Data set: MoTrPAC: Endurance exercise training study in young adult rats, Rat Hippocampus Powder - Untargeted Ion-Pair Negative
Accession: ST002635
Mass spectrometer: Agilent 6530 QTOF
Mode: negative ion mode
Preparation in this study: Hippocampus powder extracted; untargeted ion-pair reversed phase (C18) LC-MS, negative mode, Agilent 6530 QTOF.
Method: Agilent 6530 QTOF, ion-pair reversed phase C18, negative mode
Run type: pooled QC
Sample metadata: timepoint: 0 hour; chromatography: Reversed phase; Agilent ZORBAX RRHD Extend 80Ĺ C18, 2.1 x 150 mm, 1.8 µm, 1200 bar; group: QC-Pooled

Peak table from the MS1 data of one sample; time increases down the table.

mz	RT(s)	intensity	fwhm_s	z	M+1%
1031.126	934	1.0e3	5	-	-
872.505	934	9.8e2	6	-	-
609.278	935	4.0e3	7	1	25
470.259	935	3.3e3	11	1	36
631.258	935	3.2e3	6	-	-
716.237	935	2.2e3	7	-	-
558.168	935	1.9e3	8	-	-
801.221	935	1.7e3	8	-	-
782.570	935	1.5e3	7	1	80
971.866	935	1.5e3	7	1	80
494.330	935	1.4e3	21	-	-
793.459	935	1.4e3	5	1	60
643.237	935	1.3e3	5	-	-
643.145	935	1.2e3	5	-	-
1141.124	935	1.0e3	4	-	-
390.268	936	2.7e3	6	-	-
546.292	936	2.2e3	8	-	-
541.327	936	2.1e3	7	-	-
963.523	936	1.1e3	27	-	-
570.331	936	9.9e2	24	-	-
511.305	937	3.6e3	6	1	46
873.502	937	1.7e3	7	1	57
609.350	937	1.6e3	13	-	-
812.585	937	1.4e3	8	-	-
704.411	937	1.3e3	18	-	-
1042.608	937	1.1e3	8	-	-
596.317	937	1.0e3	7	-	-
466.298	937	1.0e3	8	-	-
698.392	937	9.6e2	8	-	-
571.337	938	4.2e3	9	-	-
690.431	938	3.7e3	6	1	42
687.459	938	3.4e3	6	1	42
1032.566	938	3.2e3	6	1	47
626.306	938	2.4e3	7	-	-
629.281	938	2.3e3	7	-	-
957.630	938	2.0e3	11	1	53
931.678	938	1.5e3	5	-	-
711.283	938	1.4e3	12	-	-
130.944	938	1.4e3	11	-	-
561.359	938	1.3e3	10	-	-
983.647	938	1.3e3	6	1	93
699.385	938	1.3e3	12	-	-
630.292	938	1.2e3	4	-	-
650.372	938	1.2e3	10	-	-
402.298	938	1.1e3	43	-	-
520.313	938	1.1e3	12	-	-
1030.350	938	1.0e3	14	-	-
914.502	938	9.7e2	36	-	-
1142.119	939	4.7e3	9	1	25
1057.142	939	4.6e3	9	1	34
947.584	939	4.0e3	5	1	42
925.605	939	3.7e3	6	1	61
764.523	939	3.1e3	5	1	47
572.335	939	2.5e3	12	-	-
1117.545	939	2.3e3	6	1	51
528.218	939	2.3e3	7	-	-
774.566	939	2.3e3	5	1	49
800.581	939	2.0e3	7	1	52
907.677	939	1.6e3	6	-	-
595.321	939	1.4e3	8	-	-
868.563	939	1.3e3	33	1	53
936.546	939	1.1e3	23	-	-
461.144	939	1.1e3	8	-	-
443.239	940	4.5e3	8	1	35
663.459	940	3.5e3	5	1	38
449.188	940	3.2e3	7	-	-
568.358	940	2.9e3	13	-	-
634.338	940	2.7e3	10	1	34
609.518	940	2.4e3	6	1	53
525.244	940	2.2e3	6	-	-
849.498	940	1.8e3	4	1	47
610.221	940	1.3e3	5	-	-
772.443	940	1.0e3	17	-	-
844.496	940	9.9e2	10	-	-
666.433	941	2.4e3	6	1	61
531.193	941	1.7e3	7	-	-
714.259	941	1.2e3	8	-	-
822.274	941	1.1e3	6	-	-
920.541	941	9.8e2	10	-	-
998.166	942	3.3e3	6	1	34
626.348	942	2.8e3	6	1	42
564.367	942	2.6e3	8	-	-
930.509	942	1.1e3	43	-	-
567.343	943	4.4e3	9	-	-
494.297	943	2.7e3	4	-	-
621.336	943	1.3e3	7	-	-
438.300	943	1.1e3	5	-	-
941.536	944	1.0e3	27	1	66
480.311	945	3.4e3	8	-	-
627.432	945	1.8e3	6	1	43
414.226	945	1.6e3	13	-	-
411.251	945	1.4e3	12	-	-
565.288	945	1.3e3	6	-	-
798.275	945	1.3e3	8	-	-
1122.997	945	1.3e3	17	-	-
974.384	945	1.1e3	5	-	-
929.507	945	1.0e3	10	-	-
660.352	945	9.9e2	4	-	-
646.373	945	9.7e2	14	-	-
540.366	946	2.9e3	9	1	42
805.441	946	2.8e3	6	1	63
939.521	946	1.3e3	39	-	-
771.441	946	1.2e3	6	-	-
472.003	946	1.1e3	15	-	-
464.313	947	2.4e3	8	-	-
267.233	947	2.2e3	5	-	-
349.236	947	1.3e3	7	-	-
842.483	947	1.1e3	37	-	-
952.402	948	2.5e3	8	1	48
327.196	948	2.3e3	24	-	-
629.319	948	1.2e3	6	-	-
963.520	948	1.2e3	13	1	55
868.502	948	1.2e3	22	-	-
947.522	948	1.2e3	32	-	-
634.271	948	1.1e3	5	-	-
571.854	949	3.3e3	19	-	-
923.524	949	1.7e3	22	1	67
556.343	949	1.0e3	7	-	-
389.302	950	4.5e3	20	-	-
656.832	950	3.9e3	18	-	-
596.358	950	2.7e3	10	-	-
544.291	950	2.1e3	14	-	-
1038.020	950	1.7e3	17	-	-
1032.367	950	1.7e3	8	1	59
465.318	950	1.5e3	4	-	-
668.628	950	1.4e3	19	1	43
628.328	950	1.1e3	8	-	-
806.618	950	9.7e2	8	-	-
681.334	950	9.6e2	7	-	-
569.358	951	4.1e3	9	1	37
566.383	951	2.5e3	8	1	54
610.370	951	1.7e3	12	-	-
868.064	951	1.2e3	33	-	-
896.498	951	1.0e3	18	-	-
610.376	952	2.2e3	12	-	-
597.357	952	1.7e3	13	-	-
949.536	952	1.3e3	14	1	55
908.530	952	1.3e3	18	1	61
751.414	952	1.0e3	11	1	51
905.547	952	1.0e3	10	-	-
715.416	953	4.3e3	7	1	40
701.399	953	2.4e3	8	1	51
877.499	953	1.8e3	7	1	62
800.395	953	1.6e3	5	-	-
231.944	953	1.4e3	22	-	-
612.374	953	1.2e3	16	-	-
828.497	953	1.1e3	24	-	-
929.510	953	1.1e3	10	-	-
545.283	953	9.6e2	25	-	-
494.299	954	2.8e3	50	-	-
712.442	954	2.3e3	7	1	38
401.899	954	2.1e3	15	-	-
390.310	954	1.5e3	4	-	-
698.424	954	1.4e3	11	-	-
739.312	954	1.1e3	6	-	-
546.314	954	1.0e3	9	-	-
554.007	954	9.8e2	16	-	-
305.249	955	3.6e3	7	1	24
390.227	955	1.2e3	8	-	-
744.288	955	1.2e3	9	1	48
387.251	955	1.1e3	12	-	-
852.506	955	1.1e3	17	-	-
886.565	955	1.0e3	7	-	-
990.176	956	4.1e3	5	1	35
1075.152	956	3.3e3	6	1	34
1160.132	956	2.7e3	5	-	-
574.333	956	2.0e3	5	-	-
1012.182	956	1.9e3	5	1	49
647.293	956	1.5e3	6	-	-
898.507	956	1.4e3	28	-	-
914.247	956	1.0e3	6	-	-
644.320	957	1.5e3	7	1	59
437.269	957	1.2e3	13	-	-
552.352	958	2.7e3	9	1	26
415.308	958	2.7e3	5	-	-
283.265	958	1.9e3	9	1	28
1173.627	958	1.8e3	6	1	77
494.330	958	1.1e3	11	-	-
543.303	958	9.8e2	9	-	-
463.309	958	9.7e2	9	-	-
749.358	959	3.2e3	9	1	40
1088.649	959	2.6e3	5	1	64
837.310	959	1.9e3	11	-	-
835.541	959	1.4e3	5	-	-
752.333	960	4.2e3	7	-	-
1011.243	960	4.0e3	13	1	35
1105.740	960	2.6e3	5	1	58
143.992	960	2.1e3	7	-	-
746.384	960	1.7e3	7	-	-
789.442	960	1.6e3	6	1	35
922.288	960	1.3e3	10	-	-
834.531	960	1.2e3	7	-	-
905.512	960	1.2e3	9	-	-
589.385	960	1.2e3	11	-	-
1136.495	960	1.0e3	6	-	-
758.535	961	1.3e3	6	-	-
611.526	961	1.0e3	5	-	-
1190.717	961	1.0e3	9	-	-
504.218	962	3.7e3	8	1	30
945.577	962	2.9e3	6	1	58
